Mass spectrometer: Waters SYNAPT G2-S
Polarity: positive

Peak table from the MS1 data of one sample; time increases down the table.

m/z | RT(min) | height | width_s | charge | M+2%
236.989 | 4.71 | 5.5e2 | 9 | - | -
152.116 | 4.71 | 5.0e2 | 3 | - | -
1171.284 | 4.71 | 7.1e2 | 7 | - | -
134.025 | 4.71 | 4.2e2 | 3 | - | -
799.216 | 4.72 | 3.9e2 | 4 | - | -
1023.252 | 4.73 | 8.3e2 | 5 | - | -
1170.279 | 4.73 | 6.9e2 | 3 | - | -
538.141 | 4.73 | 6.5e2 | 27 | - | -
515.515 | 4.73 | 6.4e2 | 7 | - | -
537.137 | 4.73 | 5.5e2 | 5 | - | -
909.226 | 4.73 | 3.8e2 | 5 | - | -
337.086 | 4.73 | 3.6e2 | 4 | - | -
761.173 | 4.74 | 6.0e2 | 4 | - | -
161.041 | 4.79 | 7.0e2 | 8 | - | -
800.210 | 4.79 | 4.6e2 | 8 | - | -
71.050 | 4.79 | 5.2e2 | 2 | - | -
487.488 | 4.79 | 3.8e2 | 4 | - | -
951.230 | 4.79 | 3.7e2 | 5 | 1 | -
1129.260 | 4.79 | 8.3e2 | 23 | - | -
947.247 | 4.79 | 7.5e2 | 5 | - | -
237.055 | 4.79 | 6.9e2 | 7 | - | -
538.145 | 4.79 | 4.2e2 | 2 | - | -
950.238 | 4.80 | 7.1e2 | 9 | - | -
119.014 | 4.80 | 6.4e2 | 11 | - | -
688.169 | 4.80 | 5.6e2 | 15 | - | -
909.201 | 4.81 | 4.8e2 | 6 | - | -
1169.285 | 4.81 | 7.0e2 | 12 | - | -
250.070 | 4.81 | 4.6e2 | 5 | - | -
93.001 | 4.81 | 4.4e2 | 5 | - | -
1054.258 | 4.81 | 6.4e2 | 5 | - | -
1172.288 | 4.81 | 4.2e2 | 16 | 1 | -
550.603 | 4.81 | 4.0e2 | 6 | - | -
1024.266 | 4.81 | 3.7e2 | 4 | - | -
1131.264 | 4.86 | 5.5e2 | 5 | - | -
950.249 | 4.86 | 5.0e2 | 4 | - | -
217.044 | 4.86 | 4.8e2 | 8 | - | -
237.050 | 4.88 | 5.6e2 | 16 | - | -
1097.284 | 4.88 | 4.2e2 | 5 | - | -
427.065 | 4.88 | 3.7e2 | 6 | - | -
710.172 | 4.89 | 4.1e2 | 4 | - | -
909.202 | 4.89 | 3.9e2 | 2 | - | -
876.222 | 4.89 | 5.9e2 | 11 | - | -
163.038 | 4.89 | 4.8e2 | 12 | - | -
103.020 | 4.89 | 4.8e2 | 2 | - | -
344.264 | 4.89 | 4.1e2 | 2 | - | -
1170.285 | 4.90 | 5.5e2 | 2 | - | -
265.044 | 4.90 | 3.9e2 | 4 | - | -
1024.254 | 4.90 | 7.3e2 | 11 | - | -
252.028 | 4.91 | 4.1e2 | 2 | - | -
115.019 | 4.91 | 6.9e2 | 5 | - | -
349.101 | 4.91 | 5.6e2 | 4 | - | -
1022.270 | 4.91 | 5.0e2 | 4 | - | -
1099.263 | 4.92 | 3.8e2 | 6 | - | -
1025.255 | 4.94 | 4.3e2 | 6 | - | -
876.228 | 4.95 | 6.1e2 | 2 | 1 | 27
1097.283 | 4.95 | 4.0e2 | 3 | - | -
1131.259 | 4.95 | 5.8e2 | 6 | 1 | -
237.058 | 4.95 | 5.4e2 | 3 | - | -
252.029 | 4.95 | 4.0e2 | 5 | - | -
161.040 | 4.96 | 6.4e2 | 6 | - | -
129.034 | 4.96 | 6.1e2 | 13 | - | -
107.015 | 4.96 | 4.0e2 | 5 | - | -
909.204 | 4.97 | 4.8e2 | 3 | - | -
951.244 | 4.98 | 3.8e2 | 4 | - | -
1128.260 | 4.98 | 7.6e2 | 9 | 1 | -
612.150 | 5.00 | 6.6e2 | 3 | - | -
1024.249 | 5.00 | 5.8e2 | 4 | - | -
258.271 | 5.01 | 3.9e2 | 9 | - | -
1055.254 | 5.01 | 7.9e2 | 3 | - | -
876.217 | 5.01 | 5.9e2 | 2 | - | -
614.150 | 5.01 | 4.1e2 | 5 | - | -
250.071 | 5.01 | 3.9e2 | 9 | - | -
104.999 | 5.01 | 4.1e2 | 5 | - | -
1132.262 | 5.02 | 3.8e2 | 1 | - | -
799.211 | 5.02 | 7.2e2 | 10 | - | -
237.053 | 5.02 | 7.1e2 | 2 | - | -
538.140 | 5.02 | 6.5e2 | 2 | 1 | -
1098.265 | 5.02 | 5.2e2 | 9 | - | -
152.115 | 5.02 | 5.1e2 | 6 | - | -
253.024 | 5.02 | 4.7e2 | 2 | - | -
1171.285 | 5.02 | 7.3e2 | 2 | - | -
1057.236 | 5.02 | 4.5e2 | 4 | - | -
279.127 | 5.03 | 3.9e2 | 11 | - | -
455.099 | 5.05 | 3.8e2 | 9 | - | -
1056.257 | 5.05 | 6.8e2 | 3 | - | -
538.141 | 5.05 | 5.4e2 | 4 | - | -
909.204 | 5.05 | 5.3e2 | 4 | - | -
1058.244 | 5.05 | 4.9e2 | 6 | - | -
1130.273 | 5.05 | 3.8e2 | 3 | - | -
835.194 | 5.06 | 6.1e2 | 5 | - | -
113.004 | 5.06 | 5.6e2 | 9 | - | -
982.213 | 5.09 | 4.7e2 | 4 | - | -
372.295 | 5.10 | 4.0e2 | 7 | - | -
1097.268 | 5.11 | 8.3e2 | 10 | - | -
237.059 | 5.12 | 4.0e2 | 2 | - | -
910.223 | 5.12 | 3.8e2 | 5 | - | -
1024.247 | 5.13 | 6.7e2 | 6 | - | -
1131.265 | 5.13 | 4.4e2 | 10 | - | -
1171.297 | 5.13 | 3.8e2 | 3 | - | -
1054.254 | 5.14 | 7.8e2 | 3 | - | -
